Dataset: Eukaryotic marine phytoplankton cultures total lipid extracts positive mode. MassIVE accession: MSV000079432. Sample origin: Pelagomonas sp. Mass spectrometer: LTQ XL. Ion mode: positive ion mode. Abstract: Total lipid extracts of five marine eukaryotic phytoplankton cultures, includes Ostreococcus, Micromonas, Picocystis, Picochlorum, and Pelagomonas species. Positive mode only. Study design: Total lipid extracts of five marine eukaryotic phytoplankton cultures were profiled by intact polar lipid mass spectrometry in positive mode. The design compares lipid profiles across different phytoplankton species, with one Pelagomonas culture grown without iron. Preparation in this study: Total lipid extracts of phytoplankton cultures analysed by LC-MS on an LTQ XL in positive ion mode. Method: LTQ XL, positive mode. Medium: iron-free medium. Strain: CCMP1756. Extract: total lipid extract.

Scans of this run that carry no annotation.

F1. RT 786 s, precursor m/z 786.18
227.196 <7%>
239.204 <4%>
241.284 <6%>
255.143 <5%>
257.191 <6%>
259.269 <5%>
331.336 <19%>
333.235 <82%>
335.300 <15%>
495.164 <4%>
497.564 <5%>
515.472 <9%>
589.554 <17%>
591.958 <14%>
593.045 <8%>
606.786 <6%>
607.526 <100%>
751.409 <36%>
767.887 <8%>
768.804 <5%>
769.587 <5%>
774.110 <7%>

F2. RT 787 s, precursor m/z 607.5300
187.136 <12%>
239.279 <13%>
241.262 <22%>
253.188 <19%>
259.165 <13%>
293.345 <21%>
327.299 <13%>
331.131 <21%>
333.331 <100%>
335.222 <27%>
351.306 <13%>
361.317 <15%>
409.442 <13%>
429.282 <11%>
445.378 <25%>
455.262 <11%>
469.415 <16%>
497.439 <15%>
515.443 <58%>
552.443 <12%>
577.695 <11%>
589.491 <64%>

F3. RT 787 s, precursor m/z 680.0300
442.933 <3%>
448.139 <4%>
619.178 <5%>
623.390 <4%>
643.184 <100%>
644.196 <80%>
645.132 <6%>
661.295 <17%>
662.367 <5%>

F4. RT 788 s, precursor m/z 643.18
187.149 <11%>
207.034 <3%>
231.194 <37%>
232.194 <4%>
245.117 <19%>
251.158 <13%>
265.247 <8%>
289.123 <19%>
290.230 <4%>
379.238 <13%>
437.209 <100%>
438.257 <26%>
451.123 <12%>
495.237 <30%>
496.245 <11%>
585.237 <14%>

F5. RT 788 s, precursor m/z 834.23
333.286 <32%>
413.287 <59%>
414.445 <89%>
441.420 <61%>
442.395 <59%>
561.654 <40%>
563.572 <62%>
597.917 <30%>
627.451 <100%>
640.128 <33%>
685.382 <38%>
765.325 <78%>
773.674 <41%>
774.536 <42%>
775.772 <43%>
800.213 <47%>
800.983 <30%>
802.727 <37%>
814.451 <38%>
815.746 <73%>
816.627 <39%>
820.117 <41%>

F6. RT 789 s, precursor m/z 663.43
453.207 <5%>
495.364 <5%>
551.272 <46%>
552.331 <4%>
607.373 <100%>
608.388 <11%>

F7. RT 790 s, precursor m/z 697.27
237.026 <4%>
277.071 <4%>
319.123 <15%>
333.171 <6%>
385.195 <6%>
425.132 <17%>
439.142 <16%>
445.224 <15%>
467.191 <49%>
468.222 <9%>
473.269 <28%>
474.316 <6%>
481.127 <19%>
482.235 <5%>
487.255 <100%>
488.320 <20%>
491.262 <4%>
502.125 <4%>
639.258 <14%>
640.389 <4%>
678.340 <10%>
679.400 <12%>

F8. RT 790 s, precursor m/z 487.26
148.928 <3%>
232.998 <13%>
247.053 <9%>
275.032 <15%>
281.082 <4%>
319.189 <26%>
320.113 <4%>
333.153 <13%>
385.248 <100%>
386.262 <21%>
399.237 <88%>
400.172 <9%>
417.117 <7%>
429.221 <33%>
430.359 <4%>
443.330 <4%>

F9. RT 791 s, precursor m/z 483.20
148.966 <28%>
193.014 <35%>
233.063 <6%>
237.068 <26%>
251.067 <100%>
252.182 <12%>
273.034 <17%>
277.046 <18%>
425.100 <29%>
426.153 <6%>

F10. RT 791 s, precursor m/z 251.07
148.940 <100%>
150.058 <8%>
161.011 <5%>
188.980 <17%>
193.036 <50%>
193.932 <4%>
207.028 <13%>
232.978 <5%>

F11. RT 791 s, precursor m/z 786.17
241.304 <8%>
243.240 <5%>
255.243 <8%>
257.290 <5%>
331.333 <14%>
333.288 <70%>
335.333 <12%>
515.299 <9%>
565.511 <4%>
589.392 <8%>
591.913 <38%>
593.006 <6%>
607.423 <100%>
750.783 <5%>
751.422 <12%>
766.761 <5%>
767.646 <8%>
768.535 <12%>
769.302 <13%>
774.956 <5%>
776.236 <8%>
778.492 <6%>

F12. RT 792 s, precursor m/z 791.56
515.310 <15%>
517.308 <100%>
518.329 <24%>

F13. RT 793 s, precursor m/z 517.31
185.043 <49%>
185.895 <4%>
203.148 <12%>
211.111 <6%>
241.037 <59%>
243.008 <100%>
243.946 <6%>
259.285 <4%>
297.305 <4%>
298.171 <5%>
299.216 <16%>
355.333 <7%>
356.296 <9%>
409.292 <4%>
410.187 <5%>
421.500 <4%>
444.296 <7%>
461.295 <18%>

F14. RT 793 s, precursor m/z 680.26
619.133 <6%>
623.279 <8%>
643.022 <3%>
644.199 <100%>
645.304 <12%>
661.385 <17%>
662.401 <8%>
663.380 <6%>
667.528 <3%>

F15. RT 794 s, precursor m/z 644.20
187.082 <3%>
231.131 <28%>
232.037 <25%>
245.125 <12%>
246.091 <14%>
251.072 <8%>
265.029 <3%>
266.152 <5%>
289.139 <13%>
290.298 <11%>
379.261 <3%>
380.193 <9%>
420.171 <4%>
437.143 <60%>
438.195 <100%>
451.157 <4%>
452.295 <17%>
495.356 <17%>
496.271 <32%>
497.267 <4%>
585.669 <7%>
586.368 <18%>

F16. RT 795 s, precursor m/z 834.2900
333.290 <31%>
413.317 <35%>
535.487 <38%>
563.427 <65%>
627.439 <51%>
639.016 <32%>
697.542 <28%>
748.062 <36%>
753.915 <26%>
765.346 <60%>
773.702 <33%>
797.898 <40%>
802.536 <28%>
805.184 <40%>
810.761 <34%>
814.982 <59%>
815.594 <100%>
816.386 <42%>
817.651 <36%>
821.990 <40%>
824.503 <41%>
825.572 <72%>

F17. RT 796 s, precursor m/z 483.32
148.941 <30%>
193.082 <25%>
233.095 <6%>
237.052 <16%>
238.140 <4%>
251.056 <100%>
252.085 <12%>
273.018 <15%>
277.074 <13%>
425.086 <19%>
426.188 <5%>

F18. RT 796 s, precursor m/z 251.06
148.949 <100%>
150.033 <7%>
161.065 <6%>
189.038 <16%>
193.008 <41%>
207.079 <12%>

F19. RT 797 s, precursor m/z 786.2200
239.103 <7%>
241.241 <8%>
243.298 <3%>
257.259 <6%>
259.289 <4%>
331.293 <14%>
333.261 <81%>
335.349 <11%>
339.208 <4%>
445.446 <4%>
497.420 <5%>
515.553 <11%>
533.293 <6%>
589.506 <15%>
591.934 <29%>
607.436 <100%>
751.444 <21%>
767.324 <10%>
768.357 <8%>
769.432 <6%>
773.915 <8%>
776.757 <5%>

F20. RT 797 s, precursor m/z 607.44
197.056 <21%>
215.111 <55%>
227.205 <37%>
228.195 <25%>
255.143 <33%>
313.177 <31%>
319.250 <29%>
325.228 <28%>
331.389 <49%>
333.380 <72%>
351.368 <54%>
353.336 <39%>
359.274 <24%>
377.263 <46%>
397.466 <30%>
427.376 <40%>
479.695 <60%>
497.788 <23%>
515.127 <80%>
533.642 <36%>
551.558 <50%>
589.436 <100%>

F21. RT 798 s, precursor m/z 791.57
515.301 <15%>
516.502 <6%>
517.362 <100%>
518.330 <25%>

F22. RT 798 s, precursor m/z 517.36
185.018 <63%>
185.921 <7%>
202.981 <32%>
241.068 <45%>
243.172 <100%>
244.187 <8%>
259.024 <7%>
260.205 <4%>
299.182 <30%>
300.312 <4%>
354.202 <6%>
355.190 <36%>
369.355 <4%>
397.331 <6%>
421.357 <5%>
427.521 <4%>
461.224 <23%>
462.247 <4%>
473.565 <3%>
499.453 <4%>

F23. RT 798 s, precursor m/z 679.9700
443.101 <3%>
619.004 <5%>
643.177 <100%>
644.196 <46%>
645.198 <4%>
661.344 <15%>

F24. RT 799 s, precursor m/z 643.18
207.098 <4%>
227.180 <5%>
231.097 <40%>
245.119 <15%>
251.121 <6%>
265.225 <5%>
289.254 <14%>
379.196 <8%>
393.151 <3%>
437.180 <100%>
438.272 <7%>
451.248 <11%>
495.283 <30%>
496.294 <4%>
585.269 <11%>

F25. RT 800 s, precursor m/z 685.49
221.134 <9%>
319.221 <6%>
341.050 <12%>
355.087 <7%>
389.280 <5%>
429.033 <23%>
430.095 <8%>
431.207 <4%>
439.185 <11%>
440.198 <14%>
453.277 <8%>
454.233 <11%>
459.286 <5%>
460.256 <8%>
467.348 <4%>
505.349 <12%>
579.396 <13%>
593.396 <100%>
594.398 <6%>
597.448 <19%>
667.349 <25%>
668.485 <9%>

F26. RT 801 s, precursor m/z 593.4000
195.064 <5%>
221.113 <5%>
261.276 <5%>
277.172 <4%>
289.141 <6%>
297.196 <24%>
307.096 <4%>
319.295 <43%>
321.382 <4%>
323.288 <13%>
325.240 <4%>
331.099 <4%>
401.334 <12%>
411.431 <4%>
413.371 <6%>
431.367 <9%>
447.514 <5%>
469.373 <9%>
487.388 <34%>
505.381 <100%>
506.469 <6%>
575.341 <9%>

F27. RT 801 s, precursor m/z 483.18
148.962 <27%>
193.031 <25%>
233.054 <7%>
237.128 <19%>
251.077 <100%>
252.130 <13%>
273.059 <16%>
277.011 <12%>
425.137 <20%>

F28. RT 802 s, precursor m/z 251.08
148.927 <100%>
150.012 <7%>
160.949 <6%>
189.069 <21%>
190.092 <3%>
193.052 <47%>
194.080 <5%>
207.117 <12%>
233.100 <5%>

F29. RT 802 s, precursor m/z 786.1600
227.282 <23%>
333.276 <46%>
441.110 <14%>
495.349 <14%>
511.235 <15%>
589.521 <21%>
591.289 <17%>
591.941 <100%>
607.539 <59%>
726.488 <13%>
727.220 <14%>
737.444 <14%>
749.395 <13%>
751.297 <15%>
753.709 <17%>
755.212 <26%>
766.952 <36%>
767.864 <50%>
769.092 <52%>
773.619 <30%>
774.681 <13%>
777.682 <27%>

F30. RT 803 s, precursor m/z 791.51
515.334 <14%>
517.285 <100%>
518.324 <24%>

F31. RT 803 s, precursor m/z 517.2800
185.093 <39%>
203.153 <10%>
241.104 <44%>
241.871 <8%>
243.123 <100%>
244.116 <9%>
259.279 <6%>
299.321 <9%>
355.282 <24%>
369.220 <3%>
397.260 <4%>
410.318 <8%>
421.355 <3%>
427.479 <4%>
499.260 <8%>

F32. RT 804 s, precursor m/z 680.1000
413.398 <4%>
442.013 <5%>
443.033 <6%>
448.289 <4%>
567.346 <3%>
591.533 <4%>
618.884 <12%>
623.322 <11%>
643.175 <58%>
644.189 <100%>
645.147 <5%>
646.307 <6%>
647.363 <5%>
648.313 <4%>
660.848 <12%>
661.610 <20%>
662.566 <9%>
663.258 <3%>
670.108 <6%>

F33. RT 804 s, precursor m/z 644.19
173.863 <5%>
193.034 <5%>
207.115 <7%>
227.196 <6%>
231.085 <37%>
232.272 <29%>
245.199 <20%>
246.107 <12%>
251.045 <13%>
252.231 <11%>
265.105 <9%>
266.199 <7%>
289.222 <24%>
380.265 <7%>
437.135 <99%>
438.275 <100%>
452.388 <18%>
478.195 <7%>
495.288 <29%>
496.320 <54%>
585.233 <14%>
586.274 <18%>

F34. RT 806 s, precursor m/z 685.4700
221.056 <8%>
319.232 <6%>
341.062 <10%>
355.070 <5%>
428.995 <21%>
430.155 <8%>
439.215 <8%>
440.245 <10%>
453.178 <7%>
454.174 <10%>
460.140 <5%>
505.389 <12%>
561.437 <4%>
579.419 <11%>
593.372 <100%>
594.331 <8%>
597.454 <18%>
598.424 <5%>
649.283 <5%>
666.576 <5%>
667.459 <28%>
668.503 <14%>

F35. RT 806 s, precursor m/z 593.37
167.177 <6%>
195.218 <4%>
209.068 <6%>
249.163 <4%>
273.144 <5%>
279.191 <5%>
286.238 <5%>
289.119 <5%>
297.301 <20%>
309.139 <4%>
319.172 <37%>
323.175 <7%>
325.285 <4%>
347.246 <6%>
351.253 <5%>
373.267 <5%>
401.214 <9%>
431.314 <5%>
469.444 <6%>
477.523 <5%>
487.408 <20%>
505.263 <100%>

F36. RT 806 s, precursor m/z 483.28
148.951 <29%>
193.093 <27%>
233.120 <5%>
237.100 <17%>
251.063 <100%>
252.077 <12%>
273.053 <16%>
277.061 <13%>
425.064 <20%>
426.082 <4%>
465.280 <5%>

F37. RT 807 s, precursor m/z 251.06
148.903 <100%>
150.020 <6%>
161.032 <3%>
189.038 <19%>
193.087 <44%>
194.145 <4%>
207.086 <10%>
233.095 <3%>

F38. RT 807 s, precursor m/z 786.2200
241.188 <4%>
331.289 <12%>
333.256 <56%>
493.463 <3%>
497.577 <5%>
515.483 <7%>
525.152 <4%>
589.513 <12%>
591.938 <17%>
607.462 <100%>
609.387 <3%>
725.660 <4%>
726.918 <3%>
733.486 <4%>
751.326 <19%>
761.705 <7%>
763.919 <4%>
767.445 <11%>
768.585 <8%>
769.534 <16%>
773.903 <5%>
777.736 <3%>

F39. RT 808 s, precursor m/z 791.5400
515.346 <15%>
517.292 <100%>
518.308 <22%>

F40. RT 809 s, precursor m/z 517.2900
173.961 <6%>
185.041 <100%>
203.022 <30%>
204.137 <7%>
210.993 <4%>
241.053 <56%>
243.124 <81%>
259.189 <13%>
295.243 <5%>
299.289 <64%>
300.318 <9%>
327.317 <10%>
354.408 <12%>
355.268 <23%>
369.256 <7%>
409.480 <11%>
421.380 <15%>
427.069 <11%>
461.525 <23%>
472.676 <4%>
480.990 <7%>
499.979 <7%>

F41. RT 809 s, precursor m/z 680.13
437.322 <4%>
442.021 <6%>
443.073 <8%>
574.127 <3%>
594.518 <4%>
618.355 <6%>
619.258 <9%>
620.256 <4%>
621.461 <4%>
623.373 <9%>
624.490 <3%>
644.095 <100%>
645.123 <10%>
647.500 <3%>
660.643 <8%>
661.457 <30%>
662.511 <12%>
663.441 <5%>
667.560 <7%>
668.494 <5%>

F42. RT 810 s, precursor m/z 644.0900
207.172 <4%>
231.107 <52%>
232.129 <21%>
245.139 <7%>
246.153 <11%>
250.968 <7%>
252.095 <4%>
265.141 <5%>
266.200 <4%>
289.146 <7%>
347.168 <4%>
393.401 <4%>
407.401 <7%>
437.182 <59%>
438.128 <100%>
451.012 <5%>
452.226 <8%>
495.341 <40%>
496.345 <38%>
551.264 <4%>
586.281 <22%>
614.214 <4%>

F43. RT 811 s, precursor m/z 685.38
221.213 <7%>
319.305 <6%>
341.087 <7%>
355.099 <7%>
371.347 <4%>
389.340 <5%>
411.455 <4%>
429.085 <23%>
430.095 <5%>
431.020 <6%>
439.242 <7%>
440.226 <5%>
453.183 <6%>
454.159 <10%>
505.316 <11%>
579.519 <12%>
593.411 <100%>
594.362 <10%>
597.430 <20%>
598.466 <5%>
667.355 <24%>
668.483 <11%>

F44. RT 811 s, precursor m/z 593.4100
207.181 <5%>
211.176 <4%>
221.171 <7%>
223.190 <5%>
225.204 <5%>
241.296 <4%>
247.306 <7%>
261.213 <5%>
271.175 <5%>
279.237 <6%>
286.305 <4%>
297.247 <32%>
319.287 <38%>
349.311 <6%>
367.206 <5%>
385.374 <5%>
401.297 <7%>
405.188 <6%>
413.316 <5%>
487.320 <29%>
505.312 <100%>
575.456 <7%>

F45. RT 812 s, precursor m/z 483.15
149.002 <28%>
193.067 <24%>
233.056 <7%>
237.054 <18%>
251.072 <100%>
252.104 <12%>
273.158 <14%>
277.020 <14%>
425.100 <22%>
426.170 <4%>
465.366 <6%>

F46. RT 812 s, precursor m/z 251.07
148.923 <100%>
149.935 <9%>
161.048 <6%>
189.069 <18%>
193.054 <37%>
194.054 <4%>
207.067 <14%>
233.158 <5%>

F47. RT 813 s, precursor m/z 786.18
227.185 <25%>
464.316 <10%>
591.977 <100%>
607.458 <16%>
649.276 <10%>
686.339 <14%>
691.934 <10%>
714.697 <11%>
725.186 <23%>
743.414 <9%>
754.415 <11%>
758.362 <10%>
766.449 <11%>
767.517 <62%>
768.479 <22%>
770.623 <9%>
772.567 <24%>
773.349 <23%>
776.301 <20%>
777.853 <19%>
778.758 <12%>
784.627 <12%>

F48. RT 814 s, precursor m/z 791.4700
515.357 <15%>
516.727 <9%>
517.373 <100%>
518.342 <21%>

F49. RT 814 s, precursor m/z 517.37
185.004 <24%>
200.971 <9%>
203.211 <15%>
241.015 <55%>
243.150 <100%>
244.234 <5%>
259.022 <14%>
277.285 <6%>
299.311 <14%>
300.132 <9%>
328.038 <6%>
355.387 <15%>
369.436 <7%>
375.068 <4%>
404.278 <6%>
413.199 <19%>
414.151 <7%>
421.022 <3%>
461.355 <3%>
500.077 <10%>

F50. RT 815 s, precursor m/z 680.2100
307.265 <4%>
441.965 <9%>
443.063 <8%>
485.100 <4%>
567.205 <6%>
618.425 <4%>
619.201 <14%>
623.371 <16%>
624.338 <5%>
643.504 <9%>
644.240 <100%>
645.304 <11%>
649.324 <5%>
660.418 <4%>
661.412 <36%>
662.400 <26%>
663.417 <11%>
664.268 <4%>
666.336 <4%>
667.700 <7%>
670.640 <11%>
671.624 <4%>

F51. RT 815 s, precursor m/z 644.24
187.069 <6%>
231.135 <46%>
232.160 <30%>
246.155 <5%>
251.074 <16%>
265.051 <6%>
266.285 <6%>
289.027 <12%>
290.180 <6%>
380.224 <5%>
394.112 <6%>
410.394 <6%>
420.168 <6%>
437.158 <83%>
438.305 <100%>
439.270 <6%>
452.257 <9%>
495.313 <9%>
496.277 <50%>
586.224 <17%>
608.705 <4%>
626.125 <5%>

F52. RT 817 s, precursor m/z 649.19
213.059 <5%>
227.104 <4%>
233.109 <3%>
271.075 <10%>
337.274 <4%>
405.171 <21%>
419.196 <83%>
420.286 <16%>
425.237 <74%>
426.265 <12%>
433.193 <9%>
439.246 <100%>
440.266 <18%>
445.190 <12%>
459.182 <19%>
460.295 <4%>
588.186 <4%>
589.220 <5%>
591.357 <7%>
630.282 <3%>
631.283 <3%>

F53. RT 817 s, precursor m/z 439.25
191.063 <29%>
209.022 <8%>
213.076 <98%>
227.135 <95%>
228.150 <13%>
234.836 <6%>
253.076 <32%>
267.220 <12%>
271.173 <47%>
285.248 <15%>
337.266 <100%>
338.317 <16%>
351.286 <29%>
352.201 <7%>
369.257 <3%>
381.243 <16%>

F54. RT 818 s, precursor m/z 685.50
221.134 <8%>
319.299 <7%>
341.105 <9%>
355.203 <4%>
429.008 <21%>
430.096 <7%>
431.204 <4%>
439.200 <5%>
440.229 <5%>
454.198 <6%>
467.434 <4%>
487.368 <5%>
505.384 <11%>
579.407 <13%>
593.390 <100%>
594.428 <22%>
597.487 <16%>
598.436 <6%>
649.217 <6%>
666.857 <4%>
667.522 <23%>
668.548 <10%>

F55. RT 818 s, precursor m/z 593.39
221.261 <6%>
267.221 <6%>
275.278 <5%>
279.182 <9%>
285.198 <5%>
286.134 <8%>
289.268 <5%>
297.164 <23%>
319.259 <34%>
323.326 <11%>
347.276 <5%>
349.139 <5%>
367.436 <4%>
385.368 <5%>
412.881 <7%>
421.409 <7%>
431.103 <6%>
469.552 <9%>
487.409 <42%>
505.337 <100%>
506.363 <4%>
575.481 <9%>

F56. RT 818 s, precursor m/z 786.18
227.163 <39%>
331.256 <14%>
333.195 <36%>
461.285 <13%>
589.515 <16%>
591.950 <100%>
607.493 <43%>
691.000 <19%>
724.400 <13%>
725.556 <36%>
726.305 <21%>
739.773 <12%>
741.249 <17%>
750.161 <21%>
752.731 <12%>
753.523 <22%>
767.359 <49%>
768.479 <85%>
769.449 <28%>
774.837 <29%>
776.389 <14%>
777.103 <17%>

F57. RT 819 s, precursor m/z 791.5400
515.291 <15%>
517.310 <100%>
518.414 <21%>
708.609 <5%>

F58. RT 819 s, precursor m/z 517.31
185.087 <45%>
203.012 <5%>
240.979 <42%>
242.979 <100%>
244.114 <6%>
259.166 <14%>
267.029 <6%>
299.268 <31%>
300.062 <17%>
341.253 <4%>
355.098 <44%>
357.327 <7%>
369.222 <3%>
413.452 <11%>
421.162 <9%>
444.364 <5%>
461.308 <6%>

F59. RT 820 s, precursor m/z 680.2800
413.345 <6%>
441.932 <8%>
443.055 <14%>
485.130 <6%>
506.385 <5%>
567.176 <7%>
574.343 <5%>
619.148 <22%>
620.227 <9%>
621.163 <6%>
623.400 <13%>
624.456 <5%>
643.606 <12%>
644.226 <100%>
645.254 <13%>
647.082 <9%>
648.169 <5%>
660.884 <19%>
661.511 <42%>
662.497 <25%>
663.383 <26%>
670.731 <12%>

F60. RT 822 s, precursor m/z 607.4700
239.189 <9%>
241.154 <8%>
255.210 <7%>
257.170 <10%>
259.215 <7%>
331.189 <9%>
333.359 <24%>
413.342 <26%>
495.396 <9%>
497.491 <12%>
515.376 <40%>
519.304 <12%>
523.404 <6%>
533.425 <10%>
547.222 <15%>
551.398 <36%>
574.984 <11%>
575.650 <6%>
579.533 <6%>
588.118 <65%>
589.251 <100%>
590.335 <10%>

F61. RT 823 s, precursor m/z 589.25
313.213 <11%>
327.051 <10%>
411.070 <13%>
411.991 <25%>
413.188 <23%>
441.450 <9%>
444.772 <9%>
484.911 <11%>
486.013 <44%>
487.058 <28%>
497.370 <13%>
501.084 <14%>
501.881 <31%>
502.998 <13%>
503.955 <54%>
504.959 <17%>
515.440 <45%>
533.463 <27%>
545.976 <100%>
547.069 <43%>
571.178 <11%>
581.455 <10%>

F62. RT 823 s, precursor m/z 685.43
221.218 <9%>
319.282 <7%>
341.059 <8%>
355.207 <4%>
389.306 <4%>
429.020 <23%>
430.134 <7%>
431.191 <4%>
439.276 <5%>
440.255 <4%>
454.237 <4%>
505.422 <11%>
561.475 <4%>
579.405 <13%>
580.471 <4%>
593.416 <100%>
594.410 <5%>
597.452 <20%>
598.450 <5%>
649.225 <6%>
667.477 <30%>
668.434 <8%>

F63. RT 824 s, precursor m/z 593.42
163.183 <5%>
181.091 <9%>
183.010 <6%>
195.008 <10%>
207.102 <6%>
262.331 <7%>
277.230 <8%>
279.190 <8%>
286.138 <11%>
297.255 <35%>
319.124 <44%>
323.294 <16%>
347.161 <8%>
353.215 <7%>
401.208 <11%>
413.372 <12%>
427.449 <8%>
469.324 <7%>
487.449 <35%>
505.409 <100%>
506.357 <13%>
575.483 <10%>
